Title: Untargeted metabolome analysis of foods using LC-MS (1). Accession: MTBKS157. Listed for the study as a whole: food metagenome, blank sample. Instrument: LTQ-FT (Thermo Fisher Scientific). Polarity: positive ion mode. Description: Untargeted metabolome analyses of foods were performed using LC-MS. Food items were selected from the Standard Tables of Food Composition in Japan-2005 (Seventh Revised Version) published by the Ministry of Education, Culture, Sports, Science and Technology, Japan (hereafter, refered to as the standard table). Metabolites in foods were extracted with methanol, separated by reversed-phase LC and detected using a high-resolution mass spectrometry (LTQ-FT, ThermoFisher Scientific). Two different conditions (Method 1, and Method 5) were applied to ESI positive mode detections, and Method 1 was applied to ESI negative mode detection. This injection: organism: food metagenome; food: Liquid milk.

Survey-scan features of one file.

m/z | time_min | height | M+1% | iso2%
612.373 | 78.02 | 2.4e4 | 38 | -
351.213 | 78.02 | 4.1e3 | - | -
1125.874 | 78.02 | 3.9e3 | - | -
1127.636 | 78.02 | 3.8e3 | - | -
283.190 | 78.02 | 2.8e3 | - | -
315.253 | 78.07 | 8.3e3 | - | -
967.421 | 78.07 | 5.8e3 | - | -
677.020 | 78.07 | 5.5e3 | - | -
323.239 | 78.11 | 3.2e3 | - | -
374.263 | 78.11 | 3.0e3 | - | -
563.835 | 78.15 | 4.3e3 | - | -
959.676 | 78.21 | 5.7e3 | - | -
445.222 | 78.21 | 3.8e3 | - | -
847.068 | 78.21 | 3.4e3 | - | -
479.849 | 78.21 | 3.3e3 | - | -
568.347 | 78.25 | 1.7e4 | 35 | -
613.808 | 78.25 | 9.4e3 | - | -
964.816 | 78.25 | 6.7e3 | - | -
562.070 | 78.25 | 6.5e3 | - | -
1104.825 | 78.25 | 3.7e3 | - | -
551.321 | 78.25 | 3.1e3 | - | -
517.716 | 78.30 | 6.6e3 | - | -
375.257 | 78.30 | 3.2e3 | - | -
374.238 | 78.34 | 3.8e3 | - | -
309.204 | 78.34 | 3.6e3 | - | -
454.242 | 78.38 | 2.8e3 | - | -
748.648 | 78.46 | 3.9e3 | - | -
387.219 | 78.50 | 4.4e3 | - | -
707.226 | 78.50 | 3.8e3 | - | -
959.667 | 78.50 | 3.7e3 | - | -
524.322 | 78.54 | 7.4e3 | - | -
305.214 | 78.59 | 4.1e3 | - | -
367.189 | 78.59 | 3.2e3 | - | -
444.298 | 78.63 | 3.7e3 | - | -
243.196 | 78.63 | 3.0e3 | - | -
967.401 | 78.68 | 6.0e3 | - | -
299.259 | 78.68 | 2.7e3 | - | -
561.193 | 78.73 | 5.3e3 | - | -
677.019 | 78.73 | 5.3e3 | - | -
518.835 | 78.73 | 3.0e3 | - | -
472.318 | 78.73 | 2.7e3 | - | -
404.319 | 78.77 | 4.3e3 | - | -
452.277 | 78.77 | 3.6e3 | - | -
750.202 | 78.81 | 6.0e3 | - | -
436.272 | 78.81 | 3.4e3 | - | -
396.258 | 78.81 | 2.8e3 | - | -
400.342 | 78.81 | 2.8e3 | - | -
325.112 | 78.84 | 1.0e4 | - | -
315.253 | 78.84 | 6.0e3 | - | -
414.234 | 78.84 | 3.1e3 | - | -
387.179 | 78.88 | 3.0e3 | - | -
293.211 | 78.92 | 5.1e3 | - | -
613.803 | 79.00 | 9.2e3 | - | -
962.244 | 79.00 | 6.6e3 | - | -
328.248 | 79.00 | 5.2e3 | - | -
747.089 | 79.00 | 5.0e3 | - | -
344.242 | 79.00 | 3.7e3 | - | -
610.566 | 79.04 | 5.0e3 | - | -
428.372 | 79.04 | 3.9e3 | - | -
301.219 | 79.04 | 3.5e3 | - | -
502.293 | 79.08 | 1.1e4 | 35 | -
839.151 | 79.13 | 4.4e3 | - | -
504.312 | 79.13 | 2.7e3 | - | -
723.187 | 79.18 | 2.8e3 | - | -
344.268 | 79.26 | 9.7e3 | - | -
1124.102 | 79.26 | 5.2e3 | - | -
481.132 | 79.26 | 3.6e3 | - | -
329.286 | 79.29 | 3.0e3 | - | -
383.259 | 79.34 | 5.6e3 | - | -
472.318 | 79.34 | 3.7e3 | - | -
454.283 | 79.34 | 2.9e3 | - | -
390.267 | 79.42 | 4.2e3 | - | -
372.347 | 79.42 | 4.0e3 | - | -
392.320 | 79.42 | 3.2e3 | - | -
343.266 | 79.49 | 4.7e4 | - | -
610.562 | 79.49 | 4.6e3 | - | -
330.263 | 79.57 | 4.9e3 | - | -
378.212 | 79.57 | 4.4e3 | - | -
257.211 | 79.57 | 4.3e3 | - | -
460.308 | 79.57 | 3.0e3 | - | -
287.047 | 79.60 | 4.6e3 | - | -
744.450 | 79.60 | 2.9e3 | - | -
562.069 | 79.65 | 5.9e3 | - | -
673.212 | 79.65 | 4.2e3 | - | -
325.255 | 79.69 | 3.1e3 | - | -
365.104 | 79.73 | 3.4e3 | - | -
1120.598 | 79.77 | 4.7e3 | - | -
504.311 | 79.77 | 2.8e3 | - | -
967.410 | 79.80 | 5.7e3 | - | -
454.243 | 79.84 | 2.8e3 | - | -
964.820 | 79.87 | 6.9e3 | - | -
518.834 | 79.87 | 3.3e3 | - | -
612.380 | 79.87 | 3.0e3 | - | -
343.210 | 79.87 | 2.8e3 | - | -
677.020 | 79.91 | 4.9e3 | - | -
1104.846 | 79.91 | 4.0e3 | - | -
347.265 | 79.96 | 4.9e3 | - | -
271.208 | 80.01 | 1.1e4 | - | -
613.817 | 80.01 | 9.5e3 | - | -
750.202 | 80.01 | 6.4e3 | - | -
967.425 | 80.01 | 5.6e3 | - | -
309.205 | 80.01 | 3.5e3 | - | -
747.086 | 80.07 | 5.5e3 | - | -
390.268 | 80.07 | 4.0e3 | - | -
195.087 | 80.21 | 2.8e3 | - | -
502.292 | 80.24 | 4.6e4 | 28 | -
347.262 | 80.24 | 5.5e3 | - | -
839.167 | 80.24 | 2.9e3 | - | -
843.093 | 80.29 | 8.3e3 | - | -
454.281 | 80.29 | 4.2e3 | - | -
518.324 | 80.38 | 9.2e3 | 49 | -
846.064 | 80.38 | 3.7e3 | - | -
560.319 | 80.43 | 5.3e3 | - | -
404.281 | 80.43 | 2.9e3 | - | -
304.248 | 80.49 | 3.7e3 | - | -
700.432 | 80.53 | 2.6e3 | - | -
614.738 | 80.58 | 7.0e3 | - | -
748.637 | 80.58 | 5.7e3 | - | -
374.290 | 80.58 | 3.5e3 | - | -
375.257 | 80.61 | 2.9e3 | - | -
955.576 | 80.65 | 2.2e4 | 53 | -
517.715 | 80.65 | 7.0e3 | - | -
479.205 | 80.65 | 2.7e3 | - | -
610.564 | 80.69 | 5.1e3 | - | -
962.240 | 80.73 | 6.2e3 | - | -
390.266 | 80.73 | 5.4e3 | - | -
563.832 | 80.73 | 4.5e3 | - | -
172.169 | 80.73 | 3.5e3 | - | -
519.210 | 80.77 | 6.4e3 | - | -
959.672 | 80.77 | 5.5e3 | - | -
750.198 | 80.82 | 7.2e3 | - | -
1120.613 | 80.82 | 5.3e3 | - | -
747.083 | 80.82 | 4.9e3 | - | -
367.189 | 80.82 | 3.2e3 | - | -
383.261 | 80.87 | 2.7e3 | - | -
472.254 | 81.02 | 3.0e3 | - | -
479.846 | 81.09 | 3.0e3 | - | -
343.123 | 81.13 | 2.9e3 | - | -
656.401 | 81.18 | 3.4e3 | - | -
462.298 | 81.18 | 3.1e3 | - | -
614.736 | 81.22 | 6.8e3 | - | -
494.322 | 81.22 | 4.2e3 | - | -
207.159 | 81.22 | 2.9e3 | - | -
528.306 | 81.27 | 4.3e3 | - | -
358.368 | 81.31 | 5.4e3 | - | -
744.461 | 81.31 | 2.6e3 | - | -
1122.348 | 81.35 | 3.9e3 | - | -
269.211 | 81.46 | 7.5e3 | - | -
454.247 | 81.46 | 3.4e3 | - | -
700.422 | 81.50 | 3.1e3 | - | -
518.841 | 81.50 | 2.6e3 | - | -
283.226 | 81.53 | 4.0e3 | - | -
375.288 | 81.57 | 3.2e3 | - | -
195.087 | 81.62 | 2.7e3 | - | -
483.721 | 81.66 | 2.9e3 | - | -
279.158 | 81.66 | 2.7e3 | - | -
424.282 | 81.70 | 4.9e3 | - | -
271.226 | 81.70 | 4.5e3 | - | -
444.299 | 81.70 | 3.4e3 | - | -
962.240 | 81.79 | 6.3e3 | - | -
562.073 | 81.79 | 5.7e3 | - | -
1120.597 | 81.91 | 4.3e3 | - | -
748.641 | 81.96 | 5.2e3 | - | -
502.203 | 81.96 | 3.7e3 | - | -
454.280 | 81.96 | 3.4e3 | - | -
374.363 | 82.07 | 2.2e4 | 24 | -
227.200 | 82.07 | 7.0e3 | - | -
673.220 | 82.07 | 3.6e3 | - | -
365.105 | 82.07 | 2.9e3 | - | -
441.269 | 82.07 | 2.8e3 | - | -
374.287 | 82.12 | 3.0e3 | - | -
546.319 | 82.15 | 6.1e3 | - | -
436.272 | 82.15 | 3.3e3 | - | -
613.792 | 82.24 | 8.3e3 | - | -
424.282 | 82.24 | 3.1e3 | - | -
478.292 | 82.32 | 5.0e4 | 26 | -
466.291 | 82.41 | 8.0e3 | - | -
516.973 | 82.45 | 4.6e3 | - | -
207.159 | 82.50 | 3.1e3 | - | -
528.308 | 82.54 | 2.0e4 | 31 | -
613.805 | 82.54 | 9.4e3 | - | -
561.193 | 82.54 | 5.6e3 | - | -
959.678 | 82.58 | 4.6e3 | - | -
673.212 | 82.58 | 3.6e3 | - | -
365.107 | 82.58 | 2.6e3 | - | -
329.232 | 82.62 | 7.2e3 | - | -
614.737 | 82.62 | 6.8e3 | - | -
222.096 | 82.62 | 2.8e3 | - | -
343.124 | 82.73 | 2.8e3 | - | -
254.089 | 82.78 | 2.9e3 | - | -
271.226 | 82.78 | 2.7e3 | - | -
504.309 | 82.86 | 9.2e3 | - | -
257.211 | 82.86 | 3.6e3 | - | -
333.285 | 82.86 | 2.6e3 | - | -
367.188 | 82.86 | 2.6e3 | - | -
325.256 | 82.90 | 2.8e3 | - | -
748.641 | 82.95 | 5.0e3 | - | -
409.279 | 83.00 | 6.0e3 | - | -
483.721 | 83.00 | 3.4e3 | - | -
423.295 | 83.00 | 2.9e3 | - | -
